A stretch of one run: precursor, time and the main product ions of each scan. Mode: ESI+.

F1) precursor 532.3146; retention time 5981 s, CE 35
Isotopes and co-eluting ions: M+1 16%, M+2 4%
strong (>30%): 321.0684
medium (5-30%): 189.1469 191.0421 233.0351 265.0359 309.0126 482.8824
weak (<5%): 221.0401 277.1393 350.9514 352.7185

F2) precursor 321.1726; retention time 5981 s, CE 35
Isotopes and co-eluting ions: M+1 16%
strong (>30%): 145.0054 189.0139 232.9399
medium (5-30%): 102.9787 146.9588 191.0392 235.0696 277.0478 279.1675 303.2295 306.3651
weak (<5%): 213.1381 236.8610 305.1812 311.8644

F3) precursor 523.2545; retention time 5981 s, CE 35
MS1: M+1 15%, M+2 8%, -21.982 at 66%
strong (>30%): 261.0297 361.3160 433.4292 434.4265 479.2844 480.2820

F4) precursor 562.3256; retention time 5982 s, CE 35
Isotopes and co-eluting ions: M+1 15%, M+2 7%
strong (>30%): 365.0740 526.8697
medium (5-30%): 234.9766 264.8922 309.0884
weak (<5%): 189.0761 190.9496 352.7778 525.7684 544.5092

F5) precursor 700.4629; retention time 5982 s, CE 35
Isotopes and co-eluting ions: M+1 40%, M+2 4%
strong (>30%): 503.3859 647.3605
medium (5-30%): 664.6690 665.4048 682.3182
weak (<5%): 485.4628 491.2945 521.4969 629.3336

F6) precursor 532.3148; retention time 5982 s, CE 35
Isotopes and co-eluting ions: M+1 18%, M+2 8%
strong (>30%): 321.0331
medium (5-30%): 189.0534 191.0772 232.9001 265.0394 309.0784 482.7945
weak (<5%): 221.0793 235.0512 277.1688 350.9119 352.7437

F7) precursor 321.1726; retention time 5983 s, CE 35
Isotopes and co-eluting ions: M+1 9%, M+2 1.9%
strong (>30%): 144.9853 189.0566 191.0635 232.9924
medium (5-30%): 102.9845 146.9921 235.0587 277.1632 303.2754
weak (<5%): 209.2657 237.2762 275.0056 279.2940 305.9366

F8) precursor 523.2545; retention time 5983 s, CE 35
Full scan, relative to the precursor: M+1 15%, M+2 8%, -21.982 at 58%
strong (>30%): 261.0313 358.8083 433.2412 434.4677 463.4348 505.6006 506.3536

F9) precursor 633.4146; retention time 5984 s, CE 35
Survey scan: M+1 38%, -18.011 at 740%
strong (>30%): 573.4795 615.5699
medium (5-30%): 181.2047 310.8124 384.0442 409.4645 415.2663 445.2727 451.4448 457.2302 463.2983 501.5238 505.2772 517.4783 545.3489 575.5884 577.5877 587.1014

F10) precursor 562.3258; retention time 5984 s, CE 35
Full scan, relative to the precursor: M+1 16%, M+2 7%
strong (>30%): 365.1282 526.7845
medium (5-30%): 191.1137 234.9418 265.1301 309.0919
weak (<5%): 189.1154 220.9969 276.8997 321.2299 543.9163 544.7482

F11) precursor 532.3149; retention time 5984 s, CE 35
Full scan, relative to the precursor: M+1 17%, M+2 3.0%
strong (>30%): 321.0224
medium (5-30%): 189.0388 191.0941 221.1153 232.9896 264.9317 309.0327 482.9616
weak (<5%): 235.0501 263.0245 277.0669 352.8687 482.0928

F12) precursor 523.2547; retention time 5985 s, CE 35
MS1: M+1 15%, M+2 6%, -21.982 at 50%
strong (>30%): 261.2302 433.2995 505.4330
medium (5-30%): 434.2706 479.3221 480.5536 506.4059

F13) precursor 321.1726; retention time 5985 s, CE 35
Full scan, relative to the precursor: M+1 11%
strong (>30%): 145.0478 232.9639
medium (5-30%): 103.0624 146.9334 189.0811 190.8836 235.1529 276.8700 303.2027
weak (<5%): 101.0336 237.2686 275.1777 279.2341 291.1513 306.1818

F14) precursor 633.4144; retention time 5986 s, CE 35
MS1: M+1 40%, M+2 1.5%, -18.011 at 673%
strong (>30%): 615.4949
medium (5-30%): 313.7471 321.3218 322.3511 409.4070 412.9146 456.9999 503.5261 515.5200 529.3273 533.1624 545.3660 559.3901 573.4638 575.4678 586.8493 589.4193 597.5477

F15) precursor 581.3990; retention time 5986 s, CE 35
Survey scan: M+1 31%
strong (>30%): 563.3871
medium (5-30%): 209.0693 247.1334 269.0629 275.2819 299.2456 307.3487 311.2511 335.2213 373.3409 395.3400 413.2837 481.4482 505.4575 523.3328 539.4211
weak (<5%): 273.1145 487.3931

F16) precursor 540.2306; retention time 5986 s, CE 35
strong (>30%): 367.1952 521.4554 522.6343
medium (5-30%): 210.2220 235.2540 257.3017 300.2403 363.3683 366.4162 389.2158 425.2222 451.9438 479.2141 481.3983 494.2814 496.5318 502.9407 512.4250

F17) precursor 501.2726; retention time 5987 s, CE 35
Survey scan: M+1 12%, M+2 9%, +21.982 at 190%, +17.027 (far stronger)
strong (>30%): 277.0155
medium (5-30%): 189.0193 309.0165 349.3488 458.5294 466.3952 484.1770 485.2802
weak (<5%): 182.1033 197.1413 251.0939 271.9041 290.2173 366.9487 369.1307 372.3078 405.8888 427.8130

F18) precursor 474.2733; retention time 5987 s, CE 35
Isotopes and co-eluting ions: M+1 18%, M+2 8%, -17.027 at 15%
strong (>30%): 277.1547 366.7523
medium (5-30%): 438.8626
weak (<5%): 188.9822 261.1948 275.0896 286.9285 326.3194 374.1650 413.5067 415.2661 428.3099 445.2506

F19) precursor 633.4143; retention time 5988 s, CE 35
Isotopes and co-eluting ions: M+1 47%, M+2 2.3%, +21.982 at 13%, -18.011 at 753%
strong (>30%): 614.5771 615.5455
medium (5-30%): 223.2345 347.2123 384.0569 445.0977 447.2830 459.3715 477.4084 491.3504 519.6048 541.3526 545.7217 547.2236 559.0891 573.6923 575.3254 600.5035

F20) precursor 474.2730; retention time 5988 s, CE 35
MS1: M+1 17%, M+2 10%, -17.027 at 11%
strong (>30%): 276.9829
medium (5-30%): 188.9597 366.0926 366.8912 438.5032 439.1672 456.2393 457.0299
weak (<5%): 309.1942

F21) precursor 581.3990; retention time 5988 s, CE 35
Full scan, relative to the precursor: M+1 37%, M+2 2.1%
strong (>30%): 413.2843 563.4999
medium (5-30%): 247.2504 249.0707 251.2490 269.1852 299.3465 307.3104 311.2435 335.2841 395.4226 479.4162 481.3232 505.3874 521.3460 523.4852 539.4940 545.4559

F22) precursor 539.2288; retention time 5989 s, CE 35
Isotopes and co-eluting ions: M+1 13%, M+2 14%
strong (>30%): 283.3200 521.5558 522.5637
medium (5-30%): 270.1412 275.1786 282.2119 332.9748 407.3732 419.3699 423.4879 437.4242 451.7634 478.8647 479.5607 494.4352 496.1572 503.6657 520.9527

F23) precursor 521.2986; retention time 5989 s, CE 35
strong (>30%): 321.0395 322.1157 323.1373 324.1577 485.7910
medium (5-30%): 233.0719 266.9865 268.0526 270.3255 311.0370 312.0613 484.3196 485.1135 503.2958 504.0190
weak (<5%): 296.2106 355.0314 479.5060

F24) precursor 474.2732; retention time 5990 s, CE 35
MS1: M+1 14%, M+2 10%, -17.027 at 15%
strong (>30%): 277.0996
medium (5-30%): 189.0363 366.2253 366.9109 439.0137 456.0774 456.9060
weak (<5%): 309.2339 438.3261

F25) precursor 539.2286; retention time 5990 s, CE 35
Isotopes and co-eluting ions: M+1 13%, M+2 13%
strong (>30%): 480.4047 482.3165 521.3149 522.4039
medium (5-30%): 183.9712 207.1018 251.0604 288.2745 311.1859 341.2966 351.7184 394.1157 441.3480 443.2548 448.4312 479.3687 481.4218 494.3007

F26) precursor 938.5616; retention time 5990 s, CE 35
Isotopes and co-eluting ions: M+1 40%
strong (>30%): 417.1266 885.1761 903.2966
medium (5-30%): 346.3525 374.1265 418.2811 429.4822 448.9636 478.7508 503.4200 512.1509 715.7430 864.7343 867.5965 878.4332 897.5745 909.3506 920.6496

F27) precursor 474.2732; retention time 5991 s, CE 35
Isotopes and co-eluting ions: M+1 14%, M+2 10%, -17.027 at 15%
strong (>30%): 271.0223 277.1065 278.0839 366.6579 367.7348 439.8707 457.3708 457.9942
medium (5-30%): 189.1117 285.1638 387.3308 417.3203 439.1461 456.3125
weak (<5%): 339.3202 406.2787 431.3119 455.2343

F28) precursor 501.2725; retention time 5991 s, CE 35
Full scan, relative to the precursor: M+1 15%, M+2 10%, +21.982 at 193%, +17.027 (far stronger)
strong (>30%): 189.0744 277.0620
medium (5-30%): 484.4360
weak (<5%): 160.9561 309.0648 438.6695 461.2600 485.3813

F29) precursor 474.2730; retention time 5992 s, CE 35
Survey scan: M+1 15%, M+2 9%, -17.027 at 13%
strong (>30%): 271.0663 276.9746 278.1067 367.8560 440.0610 457.5485
medium (5-30%): 188.9957 367.1157 439.3271
weak (<5%): 190.1292 269.1956 309.1471 310.2166 345.3154 401.1295 417.1332 419.1964 459.2273

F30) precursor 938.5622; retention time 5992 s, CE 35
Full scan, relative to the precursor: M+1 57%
strong (>30%): 435.1537 903.3856
medium (5-30%): 324.1936 324.8182 417.1227 431.0093 432.0571 474.5326 537.1052 548.7006 631.4490 685.7672 686.5379 739.3239 845.8297 885.1721 920.8110 921.4536

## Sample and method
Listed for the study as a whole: Petroselinum crispum, blank sample
MS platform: LTQ-FT (Thermo Fisher Scientific)
Sample: cultivar: Paramount; tissue: shoot; treatment: greenhouse grown; organism: Petroselinum crispum
Dataset: LC-MS analysis of parsley
